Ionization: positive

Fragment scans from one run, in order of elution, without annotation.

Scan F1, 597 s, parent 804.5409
117.0915 12
157.1217 14
309.2782 17
435.2745 11
505.3306 11
625.3387 15
725.4792 15
728.2689 11
758.7722 12
801.0349 11
801.5364 12
802.5525 19
802.8979 13
804.5448 100

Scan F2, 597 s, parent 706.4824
117.0854 5
157.1033 5
215.1434 6
305.8711 4
344.9019 4
539.0117 4
575.3702 4
612.9183 4
621.4233 4
663.4124 4
703.4861 7
703.9838 6
704.5121 7
706.4819 100

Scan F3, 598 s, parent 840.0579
117.0911 15
309.2794 21
438.3037 14
753.0205 13
797.0367 13
804.5483 19
836.5599 13
836.9064 26
837.2565 27
837.5836 17
838.0471 19
838.1099 15
838.3617 16
840.0611 100

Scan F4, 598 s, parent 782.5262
210.8145 8
228.1360 8
283.2646 14
408.2475 8
561.3746 10
564.3081 9
570.3893 8
593.5629 8
778.5082 8
779.5384 18
780.1078 8
780.5159 9
780.8903 9
782.5341 100

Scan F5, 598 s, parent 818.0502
99.0801 11
306.2103 13
309.2761 31
331.2277 16
344.8915 13
367.0498 10
467.3331 11
496.8259 10
606.9521 11
670.9868 12
739.0056 11
781.5395 12
815.0579 17
818.0436 100

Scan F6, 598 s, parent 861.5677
81.0714 12
309.2713 15
468.8200 10
525.3613 16
532.1183 11
782.5128 16
783.0193 38
783.5402 11
802.8730 11
829.5834 11
857.2856 11
857.6169 18
859.5940 17
861.5727 100

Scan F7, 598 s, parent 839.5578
117.0911 6
246.1072 5
253.8517 6
291.2346 6
309.2809 10
449.3304 6
760.4954 7
784.6678 6
787.0312 6
836.9097 6
837.0673 9
837.5433 6
837.5936 10
839.5609 100

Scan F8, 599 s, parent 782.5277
191.0181 14
225.2606 11
273.1967 13
309.2809 21
321.2496 12
467.3094 22
496.3211 12
524.3339 12
705.4690 11
779.8882 13
780.0394 15
780.5095 17
780.5337 17
782.5321 100

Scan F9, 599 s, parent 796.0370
283.2711 13
309.2738 10
310.2767 10
323.1441 9
447.9835 10
505.3354 10
692.5607 10
714.1551 11
792.5395 12
793.0612 19
793.5512 15
794.0365 14
794.5298 15
796.0327 100

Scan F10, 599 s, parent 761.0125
177.1165 20
355.9950 15
699.4620 17
701.4861 17
706.1442 34
706.4875 25
707.1489 18
757.6068 20
758.3294 20
758.3723 19
758.5450 40
759.4531 17
759.5013 17
761.0128 100

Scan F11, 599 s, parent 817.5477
309.2816 8
496.3270 7
525.3459 5
738.5042 5
739.0200 5
795.5364 6
796.5339 5
805.4501 5
813.5465 8
814.5436 5
815.0571 5
815.2335 7
815.5711 17
817.5463 100

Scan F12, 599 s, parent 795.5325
215.1494 8
235.1519 5
309.2802 18
310.2831 9
325.2196 5
380.2481 5
689.8334 5
761.5148 6
791.9153 7
792.0558 7
792.5197 5
792.9995 5
793.5582 5
795.5314 100

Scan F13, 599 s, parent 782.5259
99.0810 9
189.1012 7
215.1474 9
229.1502 8
273.1949 12
309.2825 18
517.7412 9
739.4996 10
759.7005 10
778.2922 7
780.4670 9
780.5449 14
780.9955 7
782.5301 100

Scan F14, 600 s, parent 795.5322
190.9015 10
207.0953 5
277.1698 4
309.2795 6
361.9036 5
414.2922 4
488.3029 4
626.5761 4
738.5026 5
784.5499 6
793.0485 7
793.2098 5
793.5362 10
795.5367 100

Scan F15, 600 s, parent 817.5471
89.0610 14
286.8604 10
309.2813 19
348.2494 10
467.3076 12
496.3283 9
737.0127 9
737.5087 14
739.0063 8
782.5218 10
813.5654 11
815.0639 14
815.5610 14
817.5480 100

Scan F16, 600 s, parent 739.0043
283.2686 21
284.2662 22
285.1253 12
380.7525 14
477.8451 13
695.7653 16
696.9077 16
736.2504 14
736.4788 20
736.5242 16
737.0017 15
737.1861 12
737.5016 30
738.9975 100

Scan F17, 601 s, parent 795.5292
89.0618 7
309.2814 27
333.1894 7
396.9266 7
512.6580 7
532.0262 7
551.7042 6
738.5011 8
792.0432 9
792.8806 7
793.0462 15
793.5497 20
793.9063 7
795.5346 100

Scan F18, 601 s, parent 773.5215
99.0805 7
110.0730 6
117.0921 7
309.2822 18
310.2846 7
466.6671 6
583.8997 8
750.2915 6
769.5555 9
770.1818 7
770.5382 10
771.5567 10
772.0114 8
773.5182 100

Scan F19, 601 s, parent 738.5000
101.0942 7
133.0827 10
201.0404 7
282.8121 7
309.2774 15
445.9900 7
583.8846 7
607.1795 7
670.4706 10
721.0646 7
734.9941 7
735.5059 14
736.0051 9
738.4953 100

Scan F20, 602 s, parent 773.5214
123.0411 5
309.2739 9
545.1888 5
598.5292 6
603.3981 4
620.0821 5
768.2806 6
769.5337 10
770.1236 4
770.2153 5
770.5304 6
770.8907 6
771.0267 6
773.5184 100

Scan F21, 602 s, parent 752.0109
309.2764 14
554.2858 7
642.2405 7
654.4204 7
661.4466 6
694.4639 7
700.1238 6
749.0070 10
749.1879 8
749.5333 9
749.8461 15
749.9950 9
750.5029 12
752.0076 100

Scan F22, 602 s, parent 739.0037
117.0878 10
309.2787 13
428.1183 9
438.3080 10
446.2829 9
483.9808 9
685.4482 13
735.1688 13
735.9891 16
736.3922 13
736.5041 10
736.9962 18
737.4525 12
738.9944 100

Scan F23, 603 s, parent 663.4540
190.9052 10
251.0449 11
327.0813 23
383.1362 56
439.2000 53
440.2067 16
495.2639 100
496.2694 54
551.3273 86
552.3353 43
607.3937 31
608.3969 26
661.1230 13
663.4585 87

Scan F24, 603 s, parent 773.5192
99.0810 5
110.0711 16
111.0677 6
115.0786 5
309.2813 16
310.2826 5
503.8227 5
706.1449 5
770.0395 5
770.1685 7
771.0557 8
771.5377 12
771.7788 5
773.5191 100

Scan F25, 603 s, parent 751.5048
87.0558 15
233.1738 8
309.2934 9
310.2751 6
441.2580 5
482.3114 7
663.4741 9
740.5267 8
747.9866 6
748.5029 10
748.8325 7
749.0312 16
749.5253 25
751.5067 100

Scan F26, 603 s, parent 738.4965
83.0894 12
217.2226 13
261.0650 10
309.2725 24
389.2669 11
684.8203 15
685.4403 14
707.4828 11
721.8361 11
734.2283 11
734.5109 13
736.1608 13
736.5527 11
738.4972 100

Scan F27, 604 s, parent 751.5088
87.0540 9
90.0941 5
309.2813 17
310.2831 5
332.0218 4
495.2603 4
685.4380 7
716.4900 8
748.5370 5
749.0332 6
749.5110 11
749.7545 4
749.8345 15
751.5095 100

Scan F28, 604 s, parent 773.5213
109.0775 6
110.0700 10
111.0663 7
162.9809 5
309.2840 9
612.4138 9
667.1372 5
681.2012 6
738.4919 8
738.9970 9
769.5140 8
770.5037 6
771.5075 6
773.5200 100

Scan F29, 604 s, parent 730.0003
309.2785 3
685.4355 100
686.4379 59
687.4447 16
688.4424 3
730.0011 16

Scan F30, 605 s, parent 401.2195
115.9652 9
291.0772 9
326.1587 10
345.1684 9
345.6582 9
352.6780 86
353.1821 21
353.6812 29
354.1715 9
368.0078 9
375.9590 8
389.7152 8
399.2082 8
399.3074 100
